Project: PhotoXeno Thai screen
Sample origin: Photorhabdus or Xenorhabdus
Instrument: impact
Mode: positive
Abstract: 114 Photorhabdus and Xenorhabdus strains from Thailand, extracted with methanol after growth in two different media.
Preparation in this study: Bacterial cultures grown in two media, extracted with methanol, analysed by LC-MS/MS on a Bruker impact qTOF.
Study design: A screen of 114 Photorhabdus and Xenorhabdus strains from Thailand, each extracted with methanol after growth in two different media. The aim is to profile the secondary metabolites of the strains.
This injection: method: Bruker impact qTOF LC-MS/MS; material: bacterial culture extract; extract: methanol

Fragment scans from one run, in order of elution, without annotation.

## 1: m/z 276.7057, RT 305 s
95.0846:6 109.1003:7 110.0696:12 128.1062:26 129.1020:17 140.0997:9 192.0927:24 203.0851:16 203.1172:8 205.1016:14 220.0881:100 220.1448:47 221.1466:7 235.1109:15 245.1393:10 254.1969:11 256.1326:6 262.1678:9

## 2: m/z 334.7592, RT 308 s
95.0591:8 112.0859:35 114.0905:86 115.0937:6 142.0857:100 143.0889:8 185.1649:19 196.1331:13 213.1597:36 220.1678:13 225.1710:22 227.1765:8 244.2131:6 255.1703:8 276.7099:5 326.2438:44 327.2469:8 332.2499:5

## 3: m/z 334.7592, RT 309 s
112.0862:26 114.0904:87 115.0937:6 142.0857:100 143.0889:7 171.1494:11 185.1648:20 196.1331:11 199.1444:7 213.1600:32 220.1678:12 225.1707:18 227.1778:7 244.2133:14 255.1705:7 312.2286:6 326.2441:34 327.2469:7

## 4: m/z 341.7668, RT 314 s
114.0904:95 115.0938:7 141.1129:8 142.0856:100 143.0891:7 185.1648:25 196.1333:5 213.1597:34 227.1826:7 244.2131:32 245.2160:4 255.1707:7 326.2438:32 327.2468:6 340.2602:6 341.7705:12

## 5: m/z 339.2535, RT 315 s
114.0904:96 115.0937:7 141.1129:8 142.0857:100 143.0891:7 185.1649:25 196.1330:5 213.1597:33 214.1631:4 227.1829:7 244.2131:33 255.1705:7 326.2440:30 327.2473:6

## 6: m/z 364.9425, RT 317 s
95.0843:4 109.1002:2 116.0693:2 129.1017:17 257.1973:4 278.2480:2 294.8927:6 295.2264:3 296.2583:2 353.2669:3 354.9423:2 355.2762:2 358.9428:26 359.2762:18 359.9430:2 360.9464:7 361.2801:6 364.9464:100

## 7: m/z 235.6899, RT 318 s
95.0840:8 98.0943:4 109.0648:6 109.0998:5 110.0696:9 120.0796:9 126.0903:12 129.1008:7 187.1251:9 192.0673:5 204.0895:10 205.0975:5 205.1328:6 220.0904:6 233.1286:100 234.1306:12

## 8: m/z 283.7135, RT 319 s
105.0323:20 110.0701:8 116.0702:8 129.1011:18 130.0645:16 156.0760:6 191.0859:5 192.0932:40 193.0968:7 202.0773:5 203.0853:21 204.0919:8 205.1009:18 220.0883:100 221.0918:20 235.1115:17

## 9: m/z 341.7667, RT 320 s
100.1110:7 112.0859:6 114.0904:89 115.0936:6 141.1129:8 142.0856:100 143.0889:7 185.1647:28 196.1332:5 213.1597:35 214.1629:5 227.1798:5 244.2130:31 255.1703:7 326.2438:35 327.2470:6 340.2599:8 341.7708:13

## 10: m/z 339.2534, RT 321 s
100.1108:8 112.0859:7 114.0904:92 115.0937:6 128.1065:4 141.1130:8 142.0856:100 143.0889:8 156.1019:4 185.1647:26 196.1331:5 213.1596:34 227.1793:8 244.2129:33 245.2157:4 255.1705:7 326.2439:35 327.2468:6

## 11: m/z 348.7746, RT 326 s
100.1109:22 114.0903:100 115.0937:6 128.1061:63 141.1129:12 142.0856:99 143.0889:8 156.1014:56 185.1648:33 210.1489:9 213.1596:45 227.1816:9 244.2130:52 245.2161:6 269.1858:9 326.2438:25 340.2599:23 348.7782:19

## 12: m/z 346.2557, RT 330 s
100.1108:84 112.0861:6 114.0904:56 128.1062:24 141.1128:12 142.0857:100 143.0891:7 156.1015:32 185.1648:41 199.1804:21 213.1597:38 227.1762:38 244.2131:47 245.2158:5 255.1703:9 326.2439:27 340.2594:77 341.2625:14

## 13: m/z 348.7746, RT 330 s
100.1108:82 114.0903:87 115.0937:6 128.1061:39 141.1126:12 142.0856:100 143.0890:7 156.1014:30 185.1647:27 199.1806:12 213.1597:25 227.1767:28 244.2131:47 255.1703:8 326.2438:11 340.2595:40 341.2628:7 348.7787:21

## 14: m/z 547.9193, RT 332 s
116.0695:2 129.1012:9 257.1970:3 262.1666:1 283.1113:1 298.2738:3 360.9467:2 385.2927:6 385.7934:2 441.8347:1 483.8759:1 538.9156:2 539.4122:2 539.9150:1 540.9156:4 541.4175:3 541.9164:1 547.9235:100

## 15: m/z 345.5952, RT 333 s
100.1109:63 112.0858:7 114.0904:55 128.1063:21 141.1128:12 142.0858:100 143.0891:7 156.1014:28 185.1648:41 199.1804:15 213.1596:46 227.1760:31 244.2135:31 258.2288:15 326.2440:44 327.2470:8 340.2595:55 341.2627:10

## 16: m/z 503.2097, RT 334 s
116.0695:23 120.0796:8 129.1017:52 130.0644:18 146.0595:11 159.0920:10 183.0926:11 184.0763:47 188.0705:63 205.0978:29 208.0963:12 213.1231:26 229.0970:100 230.0995:14 257.1984:17 298.2729:9 378.2871:9 385.2930:10

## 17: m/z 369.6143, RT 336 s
95.0842:24 109.1001:18 114.0900:13 129.1014:100 142.0856:29 171.1492:15 257.1967:34 294.8919:28 295.2271:16 310.2723:18 312.2283:19 357.9405:14 359.9451:18 363.9469:69 364.2812:26 365.2799:17 365.9504:59 366.2852:32

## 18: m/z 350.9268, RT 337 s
100.1108:39 114.0904:50 128.1065:20 141.1128:11 142.0857:78 156.1016:28 185.1645:36 199.1805:13 213.1596:39 227.1763:20 244.2130:22 258.2289:20 326.2439:43 340.2595:29 341.2621:7 348.7787:100 349.2795:46 350.9312:20

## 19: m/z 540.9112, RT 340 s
116.0700:17 129.1010:13 170.0814:4 213.1232:6 257.1975:4 298.2744:4 364.9458:5 365.2793:4 378.2900:4 378.7846:4 385.2921:4 409.2912:4 427.2504:6 532.4099:5 537.3131:4 538.4027:4 539.3558:6 540.9162:100

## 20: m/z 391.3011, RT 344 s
112.0859:34 114.0903:50 142.0856:100 143.0889:7 185.1647:18 196.1331:20 213.1597:25 220.1676:30 225.1707:25 227.1753:15 255.1702:17 276.7097:35 277.2112:10 326.2435:66 327.2468:11 333.2517:24 333.7533:8 340.2593:18

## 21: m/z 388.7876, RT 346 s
112.0859:34 114.0903:47 142.0855:100 143.0889:7 185.1646:17 196.1331:19 213.1596:25 220.1676:30 225.1708:26 227.1753:15 255.1703:17 276.7096:37 277.2112:12 326.2437:67 327.2469:11 333.2517:26 333.7534:10 340.2592:19

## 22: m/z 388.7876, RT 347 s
112.0859:30 114.0903:45 142.0856:100 143.0890:7 185.1647:16 196.1330:17 213.1597:23 220.1675:29 225.1709:25 227.1755:16 255.1704:16 276.7097:36 277.2114:11 326.2435:60 327.2467:10 333.2518:26 333.7535:10 340.2594:19

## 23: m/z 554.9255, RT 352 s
128.1063:5 129.1015:11 132.1011:7 156.1012:5 257.1970:4 283.1111:2 287.1960:3 312.2893:2 378.2852:2 385.2919:6 545.9240:2 546.4221:2 546.9196:2 547.9233:14 548.4241:9 548.9268:3 551.2895:4 554.9302:100

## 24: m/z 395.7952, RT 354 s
100.1108:19 112.0860:9 114.0903:63 142.0856:100 143.0888:7 156.1013:7 185.1646:23 196.1329:8 213.1596:29 225.1707:8 227.1754:16 244.2129:10 255.1702:16 283.7173:12 326.2436:46 327.2466:7 340.2592:29 357.2970:14

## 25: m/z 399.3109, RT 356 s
114.0903:63 115.0938:5 141.1128:5 142.0855:100 143.0888:8 185.1647:30 196.1331:6 213.1596:34 214.1628:5 227.1766:6 244.2130:13 255.1702:17 292.2364:10 326.2437:61 327.2469:12 340.2595:11 357.2971:20

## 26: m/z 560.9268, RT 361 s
116.0696:2 129.1016:8 213.1227:1 257.1968:3 324.2906:2 374.2904:1 385.2914:5 385.7957:2 513.3880:1 547.9203:2 548.4257:1 551.9228:1 552.4236:2 552.9220:2 553.9238:5 554.4241:3 554.9271:1 560.9310:100

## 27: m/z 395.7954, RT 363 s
100.1108:13 112.0859:23 114.0904:49 142.0856:100 143.0892:8 185.1647:21 196.1332:12 213.1598:25 220.1673:18 227.1754:21 239.1867:14 255.1705:13 276.7095:24 326.2438:59 327.2467:11 340.2594:40 340.7607:8 369.9529:9

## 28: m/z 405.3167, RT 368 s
100.1108:100 114.0904:60 128.1063:31 142.0857:98 156.1014:39 185.1647:37 213.1596:42 227.1759:17 244.2131:17 255.1703:12 269.1859:11 299.2442:16 326.2437:55 340.2593:54 354.2753:10 357.2971:13 371.3131:13 405.3203:24

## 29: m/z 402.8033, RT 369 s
100.1109:96 114.0904:57 128.1063:30 142.0856:100 156.1014:40 185.1648:38 213.1596:41 227.1758:17 244.2131:16 255.1703:12 269.1861:12 299.2443:15 326.2436:57 327.2469:10 340.2594:50 354.2751:12 357.2971:12 371.3129:14

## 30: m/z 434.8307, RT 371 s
114.0903:8 128.1063:12 129.1017:22 142.0860:16 156.1020:6 166.0865:10 213.1594:13 257.1972:9 269.1858:17 275.2073:6 279.1701:47 280.1738:7 310.2742:6 326.2435:27 382.7849:6 425.8278:16 426.3284:9 434.8339:100

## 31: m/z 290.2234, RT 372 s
95.0844:17 101.1061:10 109.1002:11 115.0856:5 123.1164:6 129.1015:100 130.0859:11 130.1044:9 147.1127:13 257.1972:29 258.1921:4 266.2027:21 266.7039:5 270.2049:6 275.2077:17 276.2097:11 284.2204:7 290.2248:18

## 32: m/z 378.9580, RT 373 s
95.0842:2 129.1015:15 257.1974:4 294.8924:5 295.2260:3 338.3053:2 364.9466:2 367.2832:2 368.9587:3 369.2923:4 372.9587:13 373.2915:10 374.9622:14 375.2964:15 375.9650:2 376.7795:5 377.2803:3 378.9619:100

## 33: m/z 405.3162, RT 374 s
100.1110:17 114.0904:62 128.1062:14 142.0856:100 156.1013:19 185.1646:20 199.1804:18 213.1597:23 227.1756:25 244.2132:14 255.1704:16 299.2440:8 326.2437:42 327.2473:8 340.2593:50 341.2628:9 357.2970:22 405.3203:18

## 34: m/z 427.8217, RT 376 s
128.1066:11 129.1015:60 227.1538:22 243.1801:14 257.1971:15 275.2074:21 298.1768:35 312.1717:9 316.1662:18 326.2432:9 374.2894:18 374.9613:15 375.2977:9 378.2845:10 409.2926:16 410.2979:9 418.8232:11 427.8255:100

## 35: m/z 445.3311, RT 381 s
112.0859:15 114.0906:33 142.0856:82 185.1647:19 213.1597:35 220.1675:11 225.1706:14 227.1754:15 245.1860:11 255.1705:15 276.7101:21 312.2282:19 326.2437:100 327.2467:18 333.2521:24 340.2592:27 389.7939:21 439.3276:14

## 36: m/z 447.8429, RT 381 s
112.0858:12 114.0906:33 142.0857:76 185.1648:22 196.1329:10 213.1598:35 220.1675:9 225.1710:12 227.1755:15 255.1707:15 276.7101:16 312.2281:23 326.2439:100 327.2471:17 333.2521:20 340.2592:26 389.7941:17 439.3274:13

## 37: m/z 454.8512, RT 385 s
100.1108:40 114.0903:43 142.0858:100 185.1646:28 196.1330:15 213.1595:41 225.1705:19 227.1758:29 255.1703:22 276.7102:12 283.7183:18 326.2437:98 327.2473:17 340.2595:85 341.2627:15 354.2751:12 396.8014:17 453.3430:17

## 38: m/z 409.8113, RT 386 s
100.1109:100 114.0905:51 128.1062:34 129.1017:10 141.1127:9 142.0856:89 156.1015:46 185.1649:24 199.1803:17 213.1597:27 227.1754:29 258.2291:10 269.1858:10 306.2523:12 326.2438:37 340.2596:50 354.2751:27 371.3127:11

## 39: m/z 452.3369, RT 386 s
100.1109:17 112.0860:10 114.0903:38 142.0856:89 185.1648:24 196.1328:11 213.1594:35 225.1709:12 227.1756:18 255.1703:21 283.7178:13 326.2437:100 327.2469:18 340.2595:55 340.7609:8 341.2625:8 396.8019:14 439.3276:9

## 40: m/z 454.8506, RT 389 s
100.1110:9 112.0859:7 114.0903:26 142.0856:65 185.1646:19 196.1334:7 213.1596:28 227.1755:12 255.1705:16 276.7100:7 326.2437:100 327.2466:17 340.2594:33 348.7784:8 396.8014:10 439.3276:8 453.3438:8 454.8543:8

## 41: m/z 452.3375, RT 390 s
100.1109:10 112.0862:7 114.0904:30 142.0856:70 185.1646:21 196.1329:8 213.1595:31 220.1675:6 227.1753:13 255.1703:17 276.7096:9 326.2437:100 327.2468:28 333.2517:7 340.2592:35 348.7788:7 396.8016:11 439.3276:7

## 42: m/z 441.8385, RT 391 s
129.1012:10 142.0862:8 173.1280:7 185.1647:10 201.1233:5 213.1598:20 220.1672:5 235.1805:15 245.1859:7 276.7094:7 283.7176:5 326.2438:100 333.2511:6 340.2599:12 396.8025:8 397.3034:4 432.8341:6 441.8417:39

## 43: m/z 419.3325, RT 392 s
100.1110:76 114.0906:14 128.1059:18 129.1015:23 142.0859:26 149.0229:13 156.1015:25 159.0914:18 188.0706:100 192.1017:24 199.1810:7 205.0972:57 220.0966:14 227.1750:8 241.1907:7 340.2594:15 354.2762:20 419.3367:11

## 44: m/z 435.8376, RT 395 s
101.1060:2 129.1013:22 130.0858:3 130.1051:1 147.1120:6 188.0706:4 205.0967:4 257.1973:9 275.2084:5 312.2894:5 322.7427:3 385.2928:3 403.3018:3 425.8274:1 426.8363:14 427.3367:8 427.8365:3 435.8415:100

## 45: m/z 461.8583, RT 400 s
100.1108:41 114.0903:33 128.1063:7 142.0857:74 156.1013:15 185.1646:23 213.1594:34 227.1753:14 255.1703:11 269.1862:11 326.2436:100 327.2471:17 340.2593:56 341.2628:10 354.2749:14 355.7864:10 403.8097:6 461.8620:12

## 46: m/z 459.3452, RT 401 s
100.1109:41 114.0903:38 128.1062:9 142.0857:81 156.1015:16 185.1647:25 213.1597:36 227.1754:18 255.1703:14 269.1861:11 326.2436:100 327.2467:19 340.2592:62 341.2627:10 354.2747:15 355.7863:10 403.8093:9 453.3436:8

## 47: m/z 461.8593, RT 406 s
100.1106:31 114.0904:30 142.0856:72 156.1015:9 185.1648:22 199.1801:7 213.1596:33 227.1748:16 255.1704:11 269.1855:7 326.2437:100 327.2473:16 340.2590:51 341.2626:10 354.2751:11 355.7866:10 439.3268:6 461.8618:12

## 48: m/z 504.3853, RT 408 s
100.1110:4 114.0904:11 142.0856:22 185.1653:11 196.1332:5 213.1598:22 227.1758:5 255.1695:5 326.2438:100 327.2462:16 340.2593:15 439.3277:13 453.3428:6 504.3891:5

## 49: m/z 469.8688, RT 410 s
100.1109:100 101.1135:6 114.0903:78 128.1062:44 129.1024:8 142.0855:75 143.0888:7 156.1013:40 185.1647:16 199.1803:6 210.1492:9 213.1594:19 227.1754:10 255.1704:7 269.1859:15 326.2445:17 340.2595:25 354.2750:13

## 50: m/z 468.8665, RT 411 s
100.1109:100 114.0903:36 128.1060:21 142.0856:81 156.1012:37 185.1648:25 199.1803:12 213.1594:36 227.1751:27 269.1864:18 326.2440:76 327.2461:11 340.2592:99 341.2624:18 354.2746:33 362.7946:13 467.3589:10 468.8697:19

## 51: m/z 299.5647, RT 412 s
95.0844:12 101.1058:6 109.1002:7 129.1014:100 130.0858:12 130.1043:6 147.1124:14 257.1972:23 258.1913:5 266.2025:22 266.7046:9 274.8769:4 275.2082:18 276.2105:6 285.8861:5 289.8991:4 290.2321:5 295.9023:5

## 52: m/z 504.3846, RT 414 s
112.0858:7 114.0903:13 142.0855:34 185.1646:11 196.1331:8 213.1594:22 225.1710:10 227.1753:9 276.7107:7 326.2437:100 327.2463:18 333.2523:9 340.2599:18 389.7947:15 390.2962:6 439.3279:17 446.3343:9 453.3442:16

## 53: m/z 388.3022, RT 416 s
95.0839:3 129.1017:15 188.1433:16 245.1643:5 257.1969:4 273.1595:10 277.1542:21 278.1580:3 294.8918:5 295.2267:3 374.2894:3 376.7790:4 382.3024:9 382.9679:5 385.2921:22 385.7937:10 386.2958:3 388.3052:100

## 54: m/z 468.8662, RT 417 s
100.1108:69 114.0906:39 128.1058:14 129.1017:14 142.0855:84 156.1010:19 185.1644:20 199.1800:15 213.1593:33 227.1750:26 269.1866:13 326.2438:75 327.2463:14 340.2592:100 341.2632:16 354.2743:24 362.7934:14 468.8698:20

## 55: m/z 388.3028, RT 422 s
128.1057:2 129.1018:12 257.1958:3 294.8915:5 368.2784:2 369.9511:3 374.2879:2 376.7776:3 377.2828:2 378.7839:2 382.3018:8 382.9683:5 384.3025:8 384.9725:2 385.2921:25 385.7935:10 386.2950:3 388.3056:100

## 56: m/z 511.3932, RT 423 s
100.1109:16 114.0905:12 142.0855:40 185.1645:17 196.1329:6 213.1599:29 227.1749:10 243.1339:16 245.1865:20 271.1290:16 326.2433:100 327.2466:20 340.2596:34 384.2132:10 396.8013:7 439.3284:14 453.3431:17 511.3965:7

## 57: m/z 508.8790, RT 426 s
100.1105:12 114.0903:75 120.0799:28 128.1065:7 142.0857:100 185.1648:28 196.1331:17 199.1803:8 213.1590:32 227.1754:10 233.1646:25 245.1861:19 255.1701:17 261.1599:17 326.2433:73 327.2469:14 340.2602:23 453.3428:15

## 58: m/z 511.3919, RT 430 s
100.1107:8 114.0905:11 142.0858:30 185.1653:12 196.1337:6 199.1800:8 213.1597:25 227.1757:12 255.1684:6 312.2278:6 326.2439:100 327.2473:23 340.2585:33 396.8014:6 439.3281:9 453.3448:14 467.3583:8 511.3967:6

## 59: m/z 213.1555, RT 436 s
98.0593:25 100.0728:7 105.0700:7 114.0456:7 114.0892:12 115.0534:30 127.0832:8 138.1284:14 140.0491:19 154.0727:16 167.0607:20 168.0677:19 169.0761:100 192.0691:10 193.0753:40 194.0791:28 211.0872:65 211.1450:14

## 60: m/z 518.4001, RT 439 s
100.1115:10 114.0909:11 142.0859:33 143.0882:5 156.1016:7 185.1650:13 196.1336:6 210.1488:5 213.1593:24 227.1755:9 326.2443:100 327.2472:15 340.2588:29 341.2621:5 354.2743:7 439.3277:9 453.3431:9 467.3594:7

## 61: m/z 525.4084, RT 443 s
100.1109:100 101.1151:9 114.0905:53 128.1060:43 129.1017:30 142.0858:57 156.1013:30 185.1643:18 196.1331:10 210.1491:16 213.1598:19 227.1751:12 255.1722:11 269.1853:9 326.2426:26 340.2600:48 354.2759:9 453.3421:8

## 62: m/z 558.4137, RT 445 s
100.1109:6 114.0904:17 142.0857:22 185.1648:20 196.1330:9 213.1597:32 326.2438:100 327.2473:15 439.3278:23 440.3311:5

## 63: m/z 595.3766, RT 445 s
114.0901:5 118.0676:47 129.1008:6 142.0854:9 159.0916:6 196.1329:15 217.1370:42 218.1418:6 245.1317:32 358.2162:100 359.2191:20 360.2195:5 471.2996:28 472.3034:6 595.3820:9

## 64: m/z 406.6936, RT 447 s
130.0644:9 225.1228:2 262.1021:2 284.1154:4 293.1200:4 327.1519:5 327.6533:2 328.1427:6 341.1490:5 350.1557:26 350.6570:7 351.1581:2 375.6839:2 384.6851:7 385.1873:4 397.6915:9 398.1932:4 406.6976:100

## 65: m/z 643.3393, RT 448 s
129.1012:11 130.0647:9 159.0924:17 171.1498:24 185.1636:8 196.1319:9 199.1443:34 213.1597:24 298.2126:39 299.2159:8 312.1327:8 312.2283:100 313.2306:23 326.2440:17 411.2964:46 413.1819:20 512.2521:10 524.3806:20

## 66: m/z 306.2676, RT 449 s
95.0844:31 101.1061:9 102.0899:10 109.0999:17 112.0740:8 123.1158:5 129.1011:45 130.0856:15 147.1118:24 195.1493:14 212.1754:5 213.1604:5 230.1862:6 258.1812:33 259.1865:6 266.2041:5 275.2079:100 276.2102:14

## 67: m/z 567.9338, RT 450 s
100.1111:9 114.0906:10 142.0856:24 170.0809:14 185.1640:10 188.0915:10 196.1331:8 213.1598:19 214.1799:23 227.1756:8 326.2439:100 327.2479:17 340.2594:39 439.3280:13 453.3440:19 462.8658:32 463.3659:21 512.2510:7

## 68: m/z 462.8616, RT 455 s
116.0691:34 128.0723:18 128.1048:23 129.1022:100 221.0993:20 249.0930:26 324.2866:19 326.2425:19 333.7560:22 340.2591:29 446.3118:24 450.3015:22 452.6514:30 453.3116:19 458.6527:20 459.0952:20 459.3207:24 462.8650:39

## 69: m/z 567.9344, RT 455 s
100.1110:22 142.0856:8 185.1642:5 213.1596:11 227.1756:7 326.2433:23 327.2465:5 340.2596:100 439.3283:6 453.3434:28

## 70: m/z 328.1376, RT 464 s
105.0685:22 114.0905:18 122.0953:11 129.1013:7 142.0859:15 143.1211:30 171.1492:29 185.1651:17 196.1331:34 199.1435:23 213.1601:80 235.1801:26 269.7030:13 289.1252:6 298.1318:24 312.2282:100 313.2320:19 328.1423:7

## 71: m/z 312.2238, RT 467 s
95.0840:49 97.0643:11 97.0998:20 101.1048:17 109.1005:25 112.0746:17 114.0894:15 129.1018:78 130.0858:57 139.0856:11 147.1116:39 171.1493:100 195.1495:25 199.1455:14 212.1750:15 258.1810:67 275.2078:99 276.2108:16

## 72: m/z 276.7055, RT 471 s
100.0739:7 114.0902:74 115.0938:11 129.1022:15 142.0853:17 150.1293:100 164.1253:6 182.1171:17 185.1649:78 191.0856:12 192.0939:26 196.1331:28 203.0847:12 205.1009:18 213.1601:57 214.1632:7 220.0886:100 235.1106:18

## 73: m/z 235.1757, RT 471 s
96.0885:15 103.0529:14 105.0676:100 106.0704:13 107.0092:19 110.0734:18 127.0538:16 129.1034:50 130.0664:17 141.9815:16 162.0199:11 165.0198:18 167.0025:14 191.0869:12 195.1494:11 202.0769:16 203.0920:11 223.1576:12

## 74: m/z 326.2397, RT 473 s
95.0858:6 100.0743:42 105.0676:5 114.0904:39 128.0703:8 129.1022:12 152.9474:6 171.1510:4 185.1650:100 186.1698:8 196.1323:6 213.1605:34 213.1898:4 214.1628:9 257.1909:4
